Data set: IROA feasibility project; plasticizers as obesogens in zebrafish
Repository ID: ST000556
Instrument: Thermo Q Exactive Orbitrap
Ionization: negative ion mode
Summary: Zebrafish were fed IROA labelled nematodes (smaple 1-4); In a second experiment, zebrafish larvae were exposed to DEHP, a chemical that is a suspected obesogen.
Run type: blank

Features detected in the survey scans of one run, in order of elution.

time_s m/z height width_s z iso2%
254 536.897 1.9e4 1 - -
255 178.977 2.5e4 24 - -
255 128.010 8.7e3 3 - -
255 116.850 8.6e3 3 - -
255 128.959 8.5e3 9 - -
255 89.077 6.9e4 2 - -
256 78.959 2.2e4 2 - -
256 231.932 1.7e4 2 - -
256 199.936 1.6e4 4 - -
256 310.917 1.5e4 6 - -
256 140.981 8.6e3 4 - -
256 219.893 2.1e4 3 - -
257 102.949 1.5e4 4 - -
257 310.931 2.1e4 4 - -
257 89.075 7.6e4 2 - -
257 184.970 2.3e4 8 - -
257 440.886 2.0e4 1 - -
258 248.960 2.9e4 9 - -
258 92.007 7.1e4 33 - -
258 100.988 6.5e4 3 - -
258 127.015 2.0e4 2 - -
258 103.999 1.4e4 4 - -
259 238.878 1.8e4 3 - -
259 149.009 9.1e3 8 - -
259 318.830 1.7e4 5 - -
260 100.988 6.4e4 2 - -
260 374.912 2.5e4 11 - -
260 114.984 8.6e3 7 - -
260 246.970 2.6e4 7 - -
261 89.076 6.1e4 1 - -
261 334.877 1.7e4 1 - -
261 178.884 1.5e4 1 - -
261 203.983 1.3e4 7 - -
261 136.932 1.6e4 2 - -
261 101.007 1.4e4 6 - -
261 189.999 1.6e4 3 - -
262 307.928 5.0e4 312 - -
262 117.115 1.6e4 2 - -
262 111.020 9.1e3 1 - -
262 116.850 1.4e4 3 - -
263 290.948 2.7e4 13 - -
263 524.864 1.7e4 3 - -
263 310.917 1.5e4 1 - -
263 176.953 9.5e3 2 - -
263 100.988 6.7e4 1 - -
263 90.980 1.2e4 30 - -
264 302.899 1.9e4 2 - -
264 310.931 1.9e4 3 - -
264 88.902 6.7e4 1 - -
264 102.020 8.7e3 2 - -
265 114.989 1.4e4 3 - -
265 242.907 1.7e4 2 - -
265 238.878 2.2e4 3 - -
265 101.007 1.6e4 4 - -
265 238.913 1.4e4 2 - -
266 162.989 2.2e4 2 - -
266 154.974 8.4e3 5 - -
266 299.859 1.5e4 2 - -
267 102.949 1.2e4 1 - -
267 100.988 7.3e4 4 - -
267 111.973 2.9e4 5 - -
268 340.938 2.5e4 2 - -
268 114.984 8.8e3 4 - -
268 536.897 1.6e4 2 - -
268 358.948 8.7e3 4 - -
268 89.024 2.5e4 4 - -
268 162.839 1.7e4 2 - -
269 100.988 8.0e4 1 - -
269 78.958 2.2e4 5 - -
269 203.983 1.5e4 1 - -
269 170.921 1.3e4 2 - -
269 117.115 8.4e3 2 - -
269 176.953 8.7e3 11 - -
269 103.003 2.3e4 7 - -
269 100.988 6.2e4 1 - -
269 219.893 1.6e4 2 - -
269 101.007 1.5e4 1 - -
270 178.884 8.7e3 6 - -
271 259.876 3.3e4 3 - -
271 252.908 1.7e4 2 - -
271 102.020 1.5e4 3 - -
271 100.988 7.3e4 3 - -
272 149.009 1.4e4 3 - -
273 128.959 1.3e4 9 - -
273 112.004 9.1e3 3 - -
273 118.966 8.6e3 2 - -
273 206.972 8.4e3 4 - -
274 100.988 6.8e4 3 - -
274 117.016 1.6e4 12 - -
274 117.114 1.5e4 1 - -
274 116.850 1.2e4 3 - -
274 90.912 8.8e3 1 - -
274 208.917 2.5e4 6 - -
274 446.899 2.2e4 2 - -
274 219.893 1.9e4 2 - -
275 116.950 1.0e4 2 - -
275 116.035 1.4e4 4 - -
275 111.020 8.5e3 6 - -
276 112.989 1.8e4 4 - -
276 114.984 1.6e4 1 - -
277 116.986 4.0e4 4 - -
277 78.959 1.9e4 2 - -
277 189.999 1.6e4 4 - -
277 290.933 1.5e4 2 - -
278 100.988 7.0e4 2 - -
278 312.895 3.3e4 19 - -
278 313.946 1.7e4 1 - -
278 248.960 3.3e4 1 - -
278 150.962 2.7e4 10 - -
278 372.902 8.4e3 2 - -
278 100.988 6.5e4 1 - -
279 258.971 1.9e4 2 - -
279 246.970 2.3e4 8 - -
279 130.014 2.2e4 2 - -
279 100.988 7.1e4 2 - -
280 148.944 1.6e4 2 - -
280 178.884 8.6e3 5 - -
280 434.869 9.2e3 7 - -
280 144.976 3.1e4 15 - -
280 126.944 8.9e3 2 - -
280 116.850 8.3e3 1 - -
281 310.917 1.4e4 2 - -
281 198.894 2.0e4 2 - -
281 536.897 1.8e4 4 - -
281 162.839 9.0e3 9 - -
281 100.988 7.0e4 2 - -
281 344.880 1.8e4 2 - -
281 168.926 9.3e3 6 - -
281 530.880 2.5e4 3 - -
282 197.940 1.6e4 2 - -
282 229.963 1.6e4 3 - -
282 208.938 8.5e3 3 - -
282 199.937 1.4e4 1 - -
282 524.862 1.4e4 2 - -
282 230.975 1.8e4 2 - -
282 146.966 1.0e4 2 - -
282 117.115 8.5e3 1 - -
283 101.007 1.7e4 5 - -
283 219.893 2.0e4 2 - -
283 352.931 2.2e4 2 - -
283 116.035 9.1e3 2 - -
284 103.003 2.3e4 2 - -
284 98.024 1.8e4 2 - -
284 334.877 1.3e4 4 - -
284 102.020 9.4e3 9 - -
284 310.917 1.3e4 3 - -
285 262.893 9.0e3 2 - -
285 111.020 8.4e3 4 - -
285 184.970 2.2e4 3 - -
286 178.977 2.7e4 13 - -
286 642.858 8.7e3 5 - -
286 231.956 8.7e3 3 - -
286 100.988 7.5e4 5 - -
286 302.899 2.0e4 2 - -
286 216.939 1.8e4 3 - -
286 116.949 1.6e4 13 - -
287 146.966 1.0e4 2 - -
287 328.907 2.6e4 2 - -
288 146.010 1.7e4 2 - -
288 91.026 1.1e4 33 - -
288 310.917 9.4e3 7 - -
288 229.916 9.2e3 2 - -
288 180.900 8.4e3 4 - -
289 308.930 1.5e4 3 - -
289 116.850 8.5e3 2 - -
289 100.988 7.3e4 3 - -
289 256.902 2.1e4 3 - -
289 101.007 1.6e4 9 - -
289 199.937 1.9e4 2 - -
290 168.926 8.8e3 1 - -
290 238.877 2.1e4 2 - -
290 211.981 1.6e4 4 - -
290 91.995 1.4e4 8 - -
291 115.015 2.2e4 1 - -
291 100.988 7.8e4 2 - -
291 102.949 9.0e3 10 - -
292 259.876 3.8e4 10 - -
292 196.941 2.2e4 2 - -
292 198.894 2.7e4 2 - -
292 334.877 8.5e3 11 - -
292 642.859 1.3e4 3 - -
293 206.973 8.3e3 3 - -
293 146.966 1.0e4 6 - -
293 88.902 4.4e4 1 - -
293 162.989 2.5e4 2 - -
293 316.947 8.4e3 4 - -
293 184.970 2.6e4 2 - -
293 103.999 8.7e3 2 - -
294 231.932 1.4e4 7 - -
294 117.114 1.0e4 1 - -
294 146.010 9.0e3 12 - -
294 116.850 8.8e3 2 - -
294 262.893 8.6e3 8 - -
294 100.988 7.0e4 2 - -
294 208.917 2.8e4 6 - -
295 256.955 4.3e4 90 - -
295 117.016 1.4e4 17 - -
295 168.926 8.5e3 1 - -
296 100.988 7.6e4 2 - -
296 78.958 2.3e4 5 - -
296 111.973 3.0e4 8 - -
296 94.980 1.9e4 1 - -
296 140.981 1.1e4 4 - -
296 198.918 9.2e3 2 - -
297 524.863 1.5e4 6 - -
297 199.937 8.9e3 2 - -
297 446.900 1.8e4 2 - -
297 340.938 2.3e4 5 - -
297 258.971 8.8e3 4 - -
298 358.948 8.8e3 4 - -
298 103.999 1.2e4 5 - -
298 419.906 8.7e3 22 - -
298 128.035 8.7e3 4 - -
298 536.897 1.7e4 1 - -
298 91.995 1.3e4 2 - -
298 254.884 9.0e3 3 - -
298 114.989 2.1e4 4 - -
298 318.829 8.4e3 5 - -
298 100.988 7.6e4 2 - -
298 88.902 4.9e4 2 - -
298 160.842 1.0e4 26 - -
298 90.980 8.5e3 20 - -
299 89.024 2.7e4 2 - -
299 230.975 1.7e4 2 - -
299 102.020 1.7e4 2 - -
299 103.003 2.4e4 1 - -
299 148.944 1.7e4 2 - -
299 100.988 5.8e4 1 - -
299 111.020 1.6e4 4 - -
300 148.955 4.0e4 89 - -
301 197.941 1.7e4 1 - -
301 310.917 1.1e4 7 - -
301 178.977 2.2e4 12 - -
301 100.988 6.6e4 2 - -
301 178.884 9.2e3 15 - -
302 440.884 1.7e4 1 - -
302 258.915 8.4e3 3 - -
302 92.007 6.9e4 18 - -
302 100.988 6.8e4 1 - -
302 198.917 1.4e4 4 - -
302 117.017 8.6e3 11 - -
302 219.893 2.0e4 2 - -
302 219.949 1.5e4 2 - -
302 112.989 1.9e4 2 - -
302 263.939 1.7e4 4 - -
303 524.861 1.6e4 2 - -
303 231.978 1.8e4 1 - -
304 100.988 7.6e4 2 - -
304 154.974 1.5e4 4 - -
304 102.949 1.2e4 9 - -
304 128.959 1.4e4 8 - -
304 330.923 2.1e4 2 - -
304 111.020 8.6e3 2 - -
304 334.877 1.7e4 1 - -
304 101.007 1.5e4 13 - -
305 286.934 1.8e4 2 - -
305 144.992 1.5e4 4 - -
305 198.894 2.2e4 2 - -
305 120.002 1.9e4 2 - -
305 310.932 2.6e4 6 - -
305 157.978 1.6e4 2 - -
306 231.932 1.4e4 5 - -
306 146.966 9.8e3 7 - -
306 203.983 1.7e4 1 - -
306 220.950 1.1e4 2 - -
306 310.917 8.7e3 4 - -
306 374.911 2.8e4 2 - -
306 328.907 2.7e4 5 - -
306 78.958 2.2e4 2 - -
307 231.978 2.0e4 2 - -
307 121.030 2.5e4 8 - -
307 100.988 6.9e4 2 - -
307 419.906 1.4e4 2 - -
307 318.830 1.4e4 3 - -
307 112.989 1.8e4 2 - -
308 170.921 1.4e4 1 - -
308 238.878 2.6e4 2 - -
309 150.962 2.4e4 6 - -
309 116.035 8.9e3 2 - -
309 229.963 1.7e4 1 - -
309 90.980 1.3e4 13 - -
309 103.999 1.2e4 6 - -
310 100.988 7.2e4 2 - -
310 221.941 3.0e4 13 - -
310 229.916 1.4e4 4 - -
310 219.893 1.9e4 3 - -
310 117.016 1.4e4 9 - -
311 222.947 3.1e4 10 - -
311 126.944 1.5e4 2 - -
311 310.917 1.4e4 3 - -
311 316.948 1.4e4 4 - -
311 100.988 6.2e4 1 - -
312 344.880 2.1e4 1 - -
312 274.965 1.3e4 1 - -
312 88.901 7.3e4 1 - -
312 256.903 2.1e4 2 - -
313 117.115 8.5e3 1 - -
313 89.077 6.7e4 2 - -
313 100.988 7.2e4 4 - -
313 178.977 2.1e4 12 - -
313 308.930 1.8e4 2 - -
314 212.966 1.5e4 4 - -
314 536.896 1.5e4 2 - -
314 148.025 2.3e4 3 - -
314 146.010 8.6e3 2 - -
315 103.999 1.6e4 3 - -
316 111.020 8.6e3 3 - -
316 269.855 8.4e3 2 - -
316 160.918 2.1e4 2 - -
316 162.839 9.6e3 18 - -
316 94.980 1.7e4 1 - -
316 184.970 2.6e4 2 - -
316 101.007 1.4e4 4 - -
317 238.913 8.9e3 9 - -
317 642.858 9.4e3 2 - -
318 100.988 7.8e4 3 - -
318 117.019 1.4e4 3 - -
318 419.906 8.8e3 13 - -
319 322.898 5.2e4 291 - -
319 530.880 2.6e4 5 - -
319 116.986 4.2e4 3 - -
319 117.016 1.5e4 8 - -
319 101.007 1.4e4 2 - -
319 129.976 1.4e4 7 - -
319 310.917 1.4e4 1 - -
320 100.988 7.1e4 2 - -
320 269.855 1.4e4 3 - -
320 434.870 1.4e4 2 - -
321 344.880 1.6e4 1 - -
321 156.963 2.2e4 2 - -
321 263.939 2.0e4 1 - -
321 232.914 1.6e4 7 - -
321 328.907 3.0e4 4 - -
321 100.985 2.4e4 2 - -
321 246.970 2.4e4 2 - -
321 374.912 2.4e4 3 - -
321 203.983 1.7e4 2 - -
322 78.958 2.2e4 1 - -
322 178.977 2.0e4 3 - -
322 219.893 1.9e4 1 - -
322 231.932 1.5e4 2 - -
322 298.916 2.3e4 5 - -
322 88.901 6.6e4 1 - -
322 146.966 8.8e3 4 - -
323 308.915 1.9e4 5 - -
323 91.995 8.6e3 2 - -
323 256.902 1.8e4 2 - -
323 180.999 2.1e4 4 - -
323 219.949 1.7e4 3 - -
324 100.988 7.4e4 7 - -
324 231.955 8.5e3 3 - -
325 313.947 1.5e4 2 - -
325 642.859 8.5e3 3 - -
325 162.839 1.6e4 1 - -
326 221.941 3.0e4 12 - -
326 229.916 1.3e4 2 - -
326 258.971 2.4e4 2 - -
327 128.959 9.3e3 12 - -
327 144.992 9.1e3 4 - -
328 94.980 1.5e4 16 - -
328 126.944 8.9e3 3 - -
328 128.035 1.2e4 9 - -
328 238.878 2.1e4 2 - -
329 80.974 3.6e4 620 - -
329 162.988 2.0e4 5 - -
329 146.966 9.7e3 3 - -
329 142.975 8.5e3 2 - -
329 102.949 8.4e3 2 - -
329 119.947 9.3e3 4 - -
330 111.973 2.6e4 5 - -
330 440.885 1.9e4 2 - -
331 222.947 2.8e4 4 - -
331 226.928 1.7e4 2 - -
331 310.917 1.4e4 5 - -
331 114.984 8.7e3 4 - -
331 246.970 2.9e4 5 - -
332 91.026 8.5e3 23 - -
332 100.988 7.7e4 2 - -
332 308.930 1.8e4 2 - -
333 208.947 2.8e4 2 - -
333 310.917 1.3e4 2 - -
333 227.900 8.7e3 2 - -
333 352.906 9.2e3 2 - -
333 144.992 8.4e3 1 - -
334 269.855 1.4e4 1 - -
334 256.902 2.1e4 2 - -
335 144.923 2.2e4 4 - -
335 120.002 1.9e4 4 - -
335 334.877 1.5e4 3 - -
335 536.898 1.8e4 2 - -
335 100.988 7.2e4 3 - -
335 308.914 2.2e4 3 - -
335 231.979 2.0e4 3 - -
336 100.988 6.3e4 1 - -
336 93.008 3.7e4 24 - -
336 112.989 2.3e4 1 - -
336 180.999 1.8e4 3 - -
336 208.937 1.2e4 2 - -
336 117.017 8.7e3 13 - -
336 230.975 2.1e4 1 - -
